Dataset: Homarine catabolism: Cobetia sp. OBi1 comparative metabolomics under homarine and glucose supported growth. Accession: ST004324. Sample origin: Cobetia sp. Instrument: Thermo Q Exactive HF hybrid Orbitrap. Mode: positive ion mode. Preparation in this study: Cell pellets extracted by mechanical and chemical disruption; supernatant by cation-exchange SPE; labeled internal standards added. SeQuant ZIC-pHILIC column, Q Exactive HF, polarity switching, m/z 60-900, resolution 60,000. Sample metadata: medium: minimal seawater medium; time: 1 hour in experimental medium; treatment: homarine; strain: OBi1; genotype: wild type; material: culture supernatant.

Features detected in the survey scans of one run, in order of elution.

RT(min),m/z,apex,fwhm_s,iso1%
4.36,152.082,3.5e4,65,-
4.36,384.359,3.3e4,62,-
4.36,124.076,3.1e4,21,-
4.36,122.060,2.5e4,15,-
4.36,150.066,2.0e4,16,-
4.37,133.064,4.2e4,48,-
4.37,242.223,3.2e4,29,-
4.37,191.129,2.3e4,4,-
4.39,191.111,3.7e4,118,-
4.40,340.084,1.0e5,41,-
4.40,73.077,8.1e4,132,-
4.40,185.165,2.5e4,23,-
4.42,117.066,6.7e4,15,-
4.42,150.055,3.4e4,26,-
4.42,472.177,3.2e4,37,-
4.42,375.157,3.1e4,48,-
4.42,191.053,3.0e4,40,-
4.42,128.071,2.7e4,20,-
4.44,384.157,5.3e4,27,-
4.44,149.082,4.0e4,162,-
4.44,135.067,3.2e4,27,-
4.44,148.112,3.2e4,27,-
4.44,141.089,3.0e4,16,-
4.44,155.118,2.1e4,8,-
4.44,164.071,2.0e4,6,-
4.45,99.056,1.5e5,27,-
4.45,382.073,5.4e4,31,-
4.45,125.091,4.4e4,138,-
4.45,187.062,3.5e4,23,-
4.45,343.173,3.0e4,24,-
4.45,128.082,2.8e4,11,-
4.45,186.953,2.1e4,5,-
4.47,186.067,1.1e5,30,-
4.47,150.103,3.5e4,126,-
4.47,148.040,2.7e4,12,-
4.47,428.276,2.5e4,12,-
4.47,709.515,2.4e4,10,-
4.47,116.127,2.4e4,7,-
4.48,86.061,1.9e5,152,-
4.48,279.160,3.1e4,58,-
4.48,165.991,2.8e4,41,-
4.48,127.062,2.6e4,18,-
4.48,172.040,2.6e4,20,-
4.48,75.094,2.0e4,10,-
4.50,100.113,1.4e5,48,-
4.50,240.104,8.3e4,5,-
4.50,410.375,3.0e4,41,-
4.50,355.369,2.6e4,9,-
4.50,224.092,2.4e4,13,-
4.50,186.113,2.3e4,13,-
4.51,126.103,3.5e4,12,-
4.51,114.055,2.6e4,9,-
4.53,340.268,5.6e4,15,-
4.53,407.050,3.7e4,34,-
4.53,212.212,3.5e4,24,-
4.53,274.093,2.2e4,6,-
4.53,177.114,2.2e4,14,-
4.54,202.119,6.0e4,17,-
4.54,104.108,5.9e4,28,-
4.54,262.012,5.9e4,26,-
4.54,211.108,3.9e4,17,-
4.54,247.166,3.5e4,9,-
4.54,108.081,3.1e4,35,-
4.54,196.170,3.0e4,21,-
4.54,79.038,2.9e4,10,-
4.54,358.234,2.6e4,18,-
4.54,162.009,2.2e4,4,-
4.54,158.064,2.2e4,9,-
4.56,327.206,1.2e5,32,-
4.56,268.059,4.8e4,30,-
4.56,190.070,3.9e4,23,-
4.56,215.114,3.6e4,12,-
4.56,167.093,3.2e4,43,-
4.56,279.060,3.0e4,12,-
4.56,114.067,2.8e4,14,-
4.56,233.915,2.8e4,24,-
4.56,264.008,2.4e4,8,-
4.57,134.118,2.0e5,26,-
4.57,312.230,4.9e4,32,-
4.57,120.058,3.3e4,9,-
4.57,230.056,3.2e4,20,-
4.57,129.139,2.7e4,8,-
4.57,196.081,2.5e4,7,-
4.57,203.082,2.1e4,5,-
4.59,98.061,3.0e4,21,-
4.59,177.033,2.9e4,21,-
4.59,233.112,2.2e4,6,-
4.60,125.037,7.3e4,35,-
4.60,403.047,7.1e4,27,-
4.60,202.017,4.7e4,32,-
4.60,412.390,3.9e4,8,-
4.60,258.080,3.2e4,13,-
4.60,130.123,3.2e4,10,-
4.60,202.217,3.0e4,10,-
4.60,344.299,2.9e4,29,-
4.60,155.090,2.8e4,20,-
4.60,536.167,2.7e4,9,-
4.62,274.274,1.6e5,296,-
4.62,273.090,1.6e5,25,-
4.62,383.400,1.2e5,58,-
4.62,228.062,7.5e4,32,-
4.62,180.102,5.2e4,42,-
4.62,251.103,4.7e4,34,-
4.62,309.984,4.7e4,29,-
4.62,286.118,4.3e4,37,-
4.62,187.145,3.2e4,66,-
4.62,210.197,3.2e4,17,-
4.62,371.093,3.0e4,63,-
4.62,98.024,3.0e4,16,-
4.62,228.123,2.5e4,11,-
4.62,235.913,2.2e4,11,-
4.63,307.986,9.3e4,37,-
4.63,105.045,9.2e4,21,-
4.63,203.046,6.1e4,31,-
4.63,366.991,4.0e4,28,-
4.63,256.166,3.9e4,10,-
4.63,189.135,3.1e4,20,-
4.65,164.054,8.6e4,37,-
4.65,153.074,8.5e4,41,-
4.65,106.053,7.1e4,168,-
4.65,285.201,5.4e4,29,-
4.65,294.207,4.0e4,41,-
4.65,230.093,3.6e4,41,-
4.65,95.995,3.6e4,12,-
4.65,213.094,2.9e4,16,-
4.65,210.029,2.8e4,7,-
4.65,132.041,2.8e4,11,-
4.65,355.044,2.3e4,10,-
4.66,242.105,6.1e4,39,-
4.66,135.097,4.7e4,36,-
4.66,195.123,4.3e4,37,-
4.66,158.166,3.1e4,9,-
4.66,215.088,3.0e4,18,-
4.66,164.137,2.8e4,29,-
4.68,126.044,9.7e4,41,-
4.68,127.051,9.1e4,31,-
4.68,312.195,8.1e4,48,-
4.68,126.046,4.0e4,43,-
4.68,541.090,4.0e4,8,-
4.68,348.049,3.6e4,16,-
4.68,96.094,3.2e4,11,-
4.68,302.306,3.1e4,40,-
4.68,288.254,2.9e4,9,-
4.68,275.278,2.8e4,22,-
4.68,308.984,2.8e4,13,-
4.68,141.074,2.2e4,9,-
4.70,166.080,1.1e5,34,-
4.70,367.983,9.9e4,26,-
4.70,313.176,4.5e4,21,-
4.70,343.155,4.1e4,99,-
4.70,406.056,3.8e4,18,-
4.70,493.328,3.4e4,84,-
4.70,286.168,2.9e4,14,-
4.70,123.440,2.7e4,16,-
4.70,121.029,2.5e4,7,-
4.70,187.062,2.4e4,6,-
4.71,120.102,2.1e5,15,-
4.71,306.984,9.3e4,20,-
4.71,305.990,9.1e4,19,-
4.71,146.081,7.3e4,35,-
4.71,415.212,5.3e4,125,-
4.71,136.022,4.6e4,166,-
4.71,193.134,4.0e4,27,-
4.71,186.953,3.4e4,17,-
4.71,247.166,3.4e4,19,-
4.71,312.041,2.8e4,17,-
4.73,392.288,6.0e4,47,-
4.73,136.087,4.5e4,66,-
4.73,178.058,3.9e4,20,-
4.73,217.108,2.9e4,27,-
4.74,343.296,8.9e4,150,-
4.74,231.077,6.8e4,21,-
4.74,129.066,5.4e4,19,-
4.74,250.051,4.6e4,26,-
4.74,141.984,4.6e4,112,-
4.74,663.454,3.9e4,31,-
4.74,404.078,3.8e4,11,-
4.74,141.047,3.7e4,24,-
4.74,153.077,2.5e4,59,-
4.76,97.042,1.6e5,18,-
4.76,250.031,9.8e4,26,-
4.76,137.071,8.3e4,28,-
4.76,96.289,4.9e4,7,-
4.76,95.802,4.6e4,18,-
4.76,299.044,4.6e4,29,-
4.76,148.087,3.6e4,146,-
4.76,95.037,3.3e4,13,-
4.76,164.046,3.3e4,9,-
4.76,285.977,2.9e4,30,-
4.76,149.014,2.6e4,6,-
4.77,388.212,3.6e4,9,-
4.77,138.103,3.3e4,106,-
4.79,89.072,1.3e5,20,-
4.79,117.114,1.1e5,34,-
4.79,144.066,3.9e4,50,-
4.79,95.044,3.3e4,8,-
4.79,108.081,2.9e4,14,-
4.79,73.066,2.3e4,8,-
4.80,180.109,9.6e4,33,-
4.80,123.056,4.8e4,14,-
